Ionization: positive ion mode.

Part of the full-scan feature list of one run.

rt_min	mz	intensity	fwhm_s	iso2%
3.62	558.362	9.9e4	4	4
3.62	702.443	7.5e4	4	7
3.63	576.375	7.8e5	4	4
3.63	732.454	3.7e5	3	7
3.63	574.358	1.5e5	2	-
3.69	740.418	5.3e4	2	-
3.73	595.348	3.8e5	2	4
3.73	732.451	1.3e5	3	-
3.74	754.433	1.3e5	2	11
3.77	728.418	7.6e4	2	-
3.78	342.264	4.2e5	2	2
3.82	720.454	2.1e6	2	6
3.82	742.434	1.8e6	2	5
3.82	562.357	3.1e5	2	4
3.82	508.327	1.1e5	2	4
3.82	720.723	8.9e4	2	-
3.82	742.713	5.7e4	2	-
3.82	702.442	5.6e4	2	-
3.82	758.412	5.3e4	2	11
3.82	748.446	1.3e6	3	6
3.82	770.428	1.4e5	4	-
3.86	576.379	6.3e6	3	10
3.86	558.366	3.4e6	3	3
3.86	734.744	2.3e6	3	5
3.86	540.353	8.6e5	3	4
3.86	735.093	6.4e5	3	-
3.86	576.620	5.9e5	3	-
3.86	698.447	5.8e5	3	6
3.86	736.270	3.5e5	3	-
3.86	386.711	2.5e5	3	-
3.86	320.671	2.2e5	3	-
3.86	576.808	2.2e5	3	-
3.86	756.731	1.6e5	3	-
3.86	576.930	1.6e5	3	-
3.86	558.603	1.3e5	3	-
3.86	735.962	1.3e5	3	-
3.86	716.730	1.1e5	3	-
3.86	577.943	9.7e4	3	-
3.86	735.237	8.9e4	3	-
3.86	574.358	8.4e4	7	-
3.86	522.575	6.7e4	3	-
3.86	738.120	6.5e4	2	-
3.86	578.114	5.0e4	3	-
3.86	409.713	4.7e4	3	-
3.86	741.481	4.5e4	3	-
3.86	558.792	4.5e4	2	-
3.86	737.959	4.4e4	3	-
3.86	735.475	6.5e6	4	7
3.86	756.450	4.3e6	4	8
3.86	716.457	2.6e6	3	7
3.86	522.341	1.4e6	3	3
3.86	772.425	1.3e5	4	8
3.86	736.599	7.6e4	3	-
3.88	734.475	5.7e6	3	-
3.91	704.457	4.1e5	2	5
3.91	560.379	2.9e5	2	4
3.91	542.367	1.2e5	2	5
3.91	524.358	5.3e4	2	17
3.91	726.439	2.0e5	2	-
3.95	732.451	4.8e4	3	-
4.00	724.425	8.3e5	2	7
4.00	558.366	5.8e5	2	-
4.00	702.444	1.4e5	2	-
4.00	540.353	1.3e5	2	-
4.00	522.344	8.8e4	2	-
4.00	740.401	4.6e4	2	-
4.01	84.960	8.7e5	1	-
4.01	232.929	1.0e5	1	-
4.01	279.095	4.4e4	1	-
4.03	754.431	8.7e4	3	-
4.04	732.455	4.3e5	2	-
4.08	726.441	3.9e5	2	5
4.08	704.457	3.8e5	2	5
4.08	528.353	7.6e4	2	4
4.08	510.341	5.1e4	2	11
4.09	724.425	2.6e5	2	-
4.09	508.327	4.3e4	2	-
4.13	748.485	1.4e5	3	10
4.14	718.476	3.7e6	3	9
4.14	560.379	1.7e6	2	3
4.14	740.456	1.0e6	3	6
4.14	542.371	9.8e5	2	4
4.14	524.358	5.2e5	2	10
4.14	700.465	3.9e5	2	6
4.14	718.747	2.0e5	2	3
4.14	718.961	7.0e4	2	-
4.14	560.622	7.0e4	2	-
4.14	756.432	5.3e4	2	-
4.14	542.605	4.4e4	2	-
4.17	558.366	4.4e6	3	-
4.17	738.441	2.1e6	3	-
4.17	716.459	1.9e6	2	-
4.17	540.353	1.5e6	2	-
4.17	522.341	1.0e6	2	-
4.17	558.604	2.6e5	2	-
4.17	558.794	9.7e4	2	-
4.17	738.715	8.6e4	3	-
4.17	716.730	8.5e4	2	-
4.17	540.591	7.0e4	2	-
4.17	558.913	6.9e4	2	-
